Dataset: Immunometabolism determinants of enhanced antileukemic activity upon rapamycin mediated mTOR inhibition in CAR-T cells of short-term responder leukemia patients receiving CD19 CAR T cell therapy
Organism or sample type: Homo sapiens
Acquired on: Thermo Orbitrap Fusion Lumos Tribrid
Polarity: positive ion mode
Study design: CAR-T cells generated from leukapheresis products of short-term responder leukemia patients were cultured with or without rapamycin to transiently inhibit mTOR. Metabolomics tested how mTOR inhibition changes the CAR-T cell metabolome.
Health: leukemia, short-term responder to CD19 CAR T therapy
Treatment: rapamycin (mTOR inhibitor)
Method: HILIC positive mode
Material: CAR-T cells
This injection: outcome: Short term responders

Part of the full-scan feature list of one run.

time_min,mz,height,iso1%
12.40,295.114,1.7e5,-
12.41,129.102,1.8e5,-
12.42,428.017,6.4e5,15
12.42,330.041,4.5e5,-
12.42,399.934,2.0e5,-
12.43,563.913,5.6e5,11
12.43,120.966,4.0e5,-
12.43,124.087,3.4e5,-
12.44,465.937,4.8e5,-
12.44,162.076,1.3e5,-
12.44,585.896,1.2e5,-
12.46,116.011,2.8e5,-
12.46,294.938,1.8e5,-
12.46,256.928,1.1e5,-
12.47,433.887,3.5e5,-
12.47,140.011,1.5e5,-
12.48,336.894,9.3e5,5
12.48,514.837,2.7e5,-
12.48,420.897,2.6e5,-
12.48,450.830,1.7e5,-
12.48,647.458,1.6e5,-
12.48,353.921,1.5e5,-
12.48,598.840,1.3e5,-
12.48,654.770,1.3e5,-
12.49,218.943,2.7e5,-
12.49,378.941,1.8e5,-
12.49,297.991,1.7e5,-
12.49,278.876,1.6e5,-
12.49,414.897,1.2e5,-
12.49,546.811,1.2e5,-
12.50,120.966,8.2e5,-
12.50,392.915,1.8e5,-
12.50,462.944,1.4e5,-
12.50,476.918,1.2e5,-
12.51,448.834,4.8e5,-
12.51,414.884,3.6e5,14
12.51,350.858,3.4e5,-
12.51,528.838,3.0e5,-
12.51,391.884,2.7e5,-
12.51,364.967,2.5e5,-
12.52,430.862,1.4e6,-
12.52,332.885,6.1e5,-
12.52,81.045,3.8e5,-
12.52,293.908,3.5e5,-
12.52,522.845,2.5e5,-
12.52,518.874,1.7e5,-
12.55,219.098,1.5e5,-
12.56,146.980,1.4e6,-
12.56,293.098,5.1e5,14
12.56,338.902,1.7e5,-
12.56,549.898,1.3e5,-
12.56,355.011,1.2e5,-
12.57,460.824,3.6e5,-
12.57,442.879,1.1e5,-
12.57,373.911,1.9e5,-
12.57,306.076,1.6e5,-
12.58,386.949,2.4e5,-
12.58,88.039,1.9e5,-
12.58,156.027,1.8e5,-
12.58,414.002,1.5e5,-
12.59,358.876,4.2e5,-
12.59,215.016,1.4e5,-
12.60,112.051,2.2e5,-
12.60,350.895,1.7e5,-
12.60,352.853,1.2e5,-
12.61,324.059,8.0e5,9
12.61,227.114,2.8e5,14
12.61,346.041,2.4e5,-
12.61,387.957,1.9e5,-
12.61,470.816,1.4e5,-
12.62,81.045,3.7e5,-
12.63,124.087,3.9e5,-
12.63,422.905,1.5e5,-
12.64,102.128,6.3e5,-
12.64,324.928,4.9e5,-
12.64,386.047,4.8e5,10
12.64,295.903,1.5e5,-
12.65,152.057,3.0e5,-
12.65,205.082,1.5e5,-
12.65,346.910,1.3e5,-
12.66,222.980,1.1e5,-
12.67,240.925,2.8e5,-
12.68,83.060,1.2e6,-
12.68,124.087,4.2e5,-
12.68,664.116,3.2e5,22
12.68,380.858,1.9e5,-
12.68,346.931,1.3e5,-
12.69,102.128,5.9e5,-
12.69,582.061,4.7e5,17
12.69,236.957,3.8e5,-
12.70,444.908,1.2e5,-
12.71,276.119,4.7e5,13
12.71,262.907,3.6e5,-
12.71,354.867,2.8e5,-
12.72,142.948,9.6e5,-
12.72,452.844,3.4e5,-
12.72,238.953,1.6e5,-
12.74,124.087,4.4e5,-
12.75,102.128,6.0e5,-
12.75,125.107,6.0e5,-
12.75,138.055,2.5e5,-
12.75,111.055,1.6e5,-
12.75,489.114,1.4e5,-
12.76,335.074,9.5e5,10
12.76,608.089,7.4e5,21
12.76,630.070,2.9e5,23
12.76,204.087,2.5e5,-
12.76,357.056,2.3e5,-
12.76,426.992,1.7e5,-
12.76,186.076,1.5e5,-
12.77,96.044,1.4e5,-
12.79,506.996,1.3e5,-
12.80,197.101,1.0e6,8
12.80,106.086,6.3e5,5
12.80,295.078,5.0e5,6
12.80,176.116,3.3e5,12
12.80,158.092,2.1e5,-
12.80,72.081,1.8e5,-
12.81,447.068,7.4e5,11
12.81,324.059,4.8e5,9
12.81,130.159,3.6e5,-
12.81,346.041,2.5e5,-
12.81,112.051,2.5e5,-
12.81,317.060,1.7e5,-
12.81,329.016,1.6e5,-
12.81,273.037,1.4e5,-
12.81,477.058,1.3e5,-
12.82,147.113,1.1e6,-
12.82,104.992,5.0e5,-
12.82,81.045,3.7e5,-
12.83,146.092,2.5e5,-
12.83,261.037,1.3e5,-
12.84,127.098,8.7e5,7
12.84,130.086,6.1e5,-
12.84,112.087,2.5e5,-
12.84,283.019,2.5e5,-
12.84,70.065,1.6e5,-
12.85,322.077,4.8e5,13
12.85,344.059,2.4e5,16
12.85,169.095,2.3e5,-
12.85,225.016,1.3e5,-
12.86,84.081,4.1e5,-
12.86,174.088,1.8e5,-
12.87,102.128,6.3e5,-
12.88,116.071,5.0e5,-
12.88,295.068,2.7e5,-
12.89,156.042,4.1e5,-
12.89,81.045,3.2e5,-
12.89,277.103,2.5e5,-
12.89,115.087,1.6e5,-
12.90,405.009,1.5e6,11
12.90,83.060,1.1e6,-
12.90,142.939,4.8e5,-
12.90,218.975,2.5e5,-
12.90,275.925,2.4e5,-
12.90,120.966,2.0e5,-
12.90,262.888,1.9e5,-
12.90,430.851,1.3e5,-
12.90,97.028,1.1e5,-
12.91,133.097,5.2e5,-
12.91,584.088,4.2e5,19
12.91,589.044,2.4e5,20
12.91,422.036,1.6e5,-
12.91,373.902,1.5e5,-
12.91,332.875,1.2e5,-
12.92,426.991,2.2e5,-
12.92,278.910,1.3e5,-
12.92,215.016,1.2e5,-
12.93,118.123,8.0e5,-
12.94,356.076,1.7e5,-
12.94,262.898,1.2e5,-
12.96,444.032,1.2e5,-
12.97,212.043,6.1e5,-
12.97,104.992,5.4e5,-
12.97,142.026,5.2e5,-
12.98,118.123,8.3e5,-
12.98,102.128,5.8e5,-
12.98,124.087,3.5e5,-
12.99,83.060,1.1e6,-
13.00,340.081,3.0e5,13
13.00,164.008,1.7e5,-
13.03,430.862,4.0e5,-
13.04,125.107,5.8e5,-
13.05,291.130,1.3e5,-
13.07,452.843,2.0e5,-
13.08,124.087,3.7e5,-
13.08,81.045,3.1e5,-
13.08,373.912,1.2e5,-
13.09,262.907,3.8e5,-
13.09,263.013,2.9e5,-
13.10,241.031,1.4e6,6
13.10,156.077,7.8e5,-
13.10,210.993,2.5e5,-
13.10,170.058,1.9e5,-
13.10,110.071,1.9e5,-
13.11,102.128,5.8e5,-
13.11,130.159,3.2e5,-
13.14,275.935,7.7e5,-
13.14,81.045,2.9e5,-
13.14,122.081,2.0e5,-
13.14,216.028,1.3e5,-
13.15,83.060,1.1e6,-
13.15,118.123,8.0e5,-
13.15,106.086,6.3e5,-
13.15,104.992,5.9e5,-
13.15,154.977,4.8e5,-
13.15,124.087,3.5e5,-
13.15,240.925,1.7e5,-
13.17,102.128,5.5e5,-
13.17,202.994,3.0e5,-
13.17,428.037,2.9e5,-
13.21,427.095,6.1e5,18
13.21,449.077,1.5e5,-
13.21,164.930,1.3e5,-
13.22,83.060,1.0e6,-
13.23,125.107,5.8e5,-
13.23,177.958,3.3e5,-
13.23,236.998,2.3e5,-
13.24,206.055,9.2e5,6
13.24,106.086,6.4e5,-
13.24,104.992,5.5e5,-
13.26,83.060,1.0e6,-
13.26,118.123,6.5e5,-
13.26,102.128,5.5e5,-
13.27,120.102,2.1e5,-
13.27,118.086,2.0e5,-
13.28,218.984,9.4e5,-
13.28,326.014,1.7e5,-
13.28,282.042,1.6e5,-
13.29,304.032,1.6e5,-
13.30,196.004,4.1e5,-
13.31,118.123,6.3e5,-
13.31,102.091,2.6e5,-
13.32,354.867,3.5e5,-
13.32,376.849,1.2e5,-
13.34,104.992,5.5e5,-
13.35,102.128,5.3e5,-
13.35,81.045,3.0e5,-
13.35,186.995,1.8e5,-
13.36,252.020,4.5e5,-
13.36,297.917,1.6e5,-
13.37,228.020,3.2e5,-
13.37,256.890,2.3e5,-
13.37,229.004,1.5e5,-
13.37,293.945,1.2e5,-
13.40,124.087,3.1e5,-
13.41,157.975,7.4e5,-
13.43,200.005,3.2e5,-
13.43,130.159,3.0e5,-
13.44,102.128,4.7e5,-
13.44,124.087,3.1e5,-
13.44,98.975,2.5e5,-
13.45,300.984,1.3e5,-
13.46,118.123,6.3e5,-
13.46,202.000,2.4e5,-
13.46,414.884,2.1e5,-
13.47,259.957,3.9e5,16
13.47,166.055,2.6e5,-
13.47,357.934,1.9e5,-
13.47,277.968,1.7e5,-
13.48,379.916,1.4e5,-
13.49,124.024,1.4e6,-
13.49,167.048,1.2e6,-
13.49,222.001,1.0e6,-
13.49,125.107,5.5e5,-
13.49,436.866,1.3e5,-
13.49,284.047,1.1e5,-
13.50,102.128,5.6e5,-
13.50,282.014,5.0e5,-
13.50,202.056,4.5e5,-
13.50,275.025,2.2e5,-
13.50,307.063,1.4e5,-
13.51,184.046,1.5e6,12
13.51,183.062,5.4e5,14
13.51,243.983,2.5e5,16
13.51,281.939,2.3e5,17
13.52,142.035,1.4e6,13
13.52,203.007,5.3e5,-
13.52,126.022,2.0e5,-
13.52,266.036,1.7e5,23
13.52,223.999,1.7e5,-
13.52,123.040,1.6e5,-
13.52,205.004,1.4e5,-
13.52,305.004,1.2e5,-
13.52,106.086,5.9e5,-
13.52,319.969,2.4e5,-
13.52,138.027,1.7e5,-
13.52,299.986,1.3e5,-
13.52,316.907,1.2e5,-
13.53,118.123,5.6e5,-
13.53,267.048,3.6e5,26
13.53,240.012,1.7e5,-
13.53,282.975,1.2e5,-
13.56,247.004,1.9e5,-
13.56,223.002,1.3e5,-
13.57,300.024,1.4e5,-
13.57,322.991,1.1e5,-
13.58,118.123,5.8e5,-
13.58,125.107,5.5e5,-
13.58,130.159,3.2e5,-
13.58,97.991,3.2e5,-
13.58,125.025,1.8e5,-
13.59,241.999,1.2e5,-
13.60,141.983,2.6e5,-
13.62,106.086,5.9e5,5
13.62,104.992,5.5e5,-
13.63,97.991,3.0e5,-
13.68,102.128,5.3e5,-
13.69,83.060,9.4e5,-
13.70,106.086,6.1e5,-
13.70,159.970,3.0e5,-
13.70,152.047,2.8e5,-
13.71,98.975,2.9e5,-
13.74,125.107,5.5e5,-
13.74,97.991,3.2e5,-
13.76,83.060,8.6e5,-
13.76,124.087,2.9e5,-
13.77,98.975,2.5e5,-
13.77,154.044,1.1e5,-
13.81,234.957,2.5e5,-
13.82,74.096,9.5e5,-
13.82,313.889,1.3e5,-
13.84,102.128,4.8e5,-
13.84,291.907,3.0e5,-
13.85,175.001,2.6e5,-
13.86,193.930,2.7e5,-
13.87,125.107,5.2e5,-
13.88,83.060,9.1e5,-
13.88,195.968,1.8e5,-
13.89,253.951,2.5e5,-
13.90,98.975,3.0e5,-
13.92,125.107,5.2e5,-
13.92,175.985,2.4e5,-
13.92,139.018,2.2e5,-
13.94,74.096,9.3e5,-
13.94,102.128,5.1e5,-
13.94,104.992,4.8e5,-
13.94,176.997,1.1e5,-
13.95,248.106,2.2e5,-
13.95,198.951,1.7e5,-
13.96,237.979,5.5e5,-
13.96,153.979,2.2e5,-
13.96,351.919,1.6e5,-
13.98,106.086,5.4e5,-
13.98,218.934,3.0e5,-
13.98,215.011,1.2e5,-
13.99,98.975,3.4e5,-
14.01,195.006,1.9e5,-
14.01,201.026,1.6e5,-
14.02,335.947,1.7e5,-
14.03,97.991,4.5e5,-
14.03,143.995,1.7e5,-
14.04,234.907,1.8e5,-
14.05,104.992,5.0e5,-
14.05,156.978,1.6e5,-
14.06,125.107,4.6e5,-
14.06,118.123,4.5e5,-
14.06,256.965,1.7e5,-
14.07,130.159,3.1e5,-
14.07,111.984,1.6e5,-
14.08,102.128,5.2e5,-
14.10,125.107,4.5e5,-
14.10,113.964,1.5e5,-
14.13,259.961,1.1e5,-
14.14,196.951,3.5e5,-
14.15,112.978,1.9e5,-
14.17,74.096,8.9e5,-
14.18,102.128,5.0e5,-
14.18,173.985,4.8e5,-
14.18,118.123,4.4e5,-
14.18,98.975,3.5e5,-
14.19,125.107,4.8e5,-
14.22,118.123,4.1e5,-
14.23,97.991,4.3e5,-
14.23,98.975,3.4e5,-
14.26,102.128,4.6e5,-
14.29,106.086,5.3e5,-
14.29,118.123,4.2e5,8
14.29,354.940,1.6e5,-
14.30,98.975,2.8e5,-
14.32,125.107,4.8e5,-
14.33,97.991,3.9e5,-
14.34,102.128,4.8e5,-
14.37,83.060,8.9e5,-
14.38,125.107,5.8e5,-
14.42,125.107,5.4e5,-
14.42,97.991,4.0e5,-
14.42,204.995,2.7e5,-
14.42,165.965,1.7e5,-
14.42,206.992,1.4e5,-
14.44,102.128,4.6e5,-
14.44,166.107,1.1e5,-
14.45,163.968,3.2e5,-
14.45,98.975,3.1e5,-
14.49,104.992,5.4e5,-
14.50,118.123,4.6e5,-
14.50,167.964,1.3e5,-
14.51,83.060,8.2e5,-
14.51,106.086,5.5e5,-
14.51,97.991,4.3e5,-
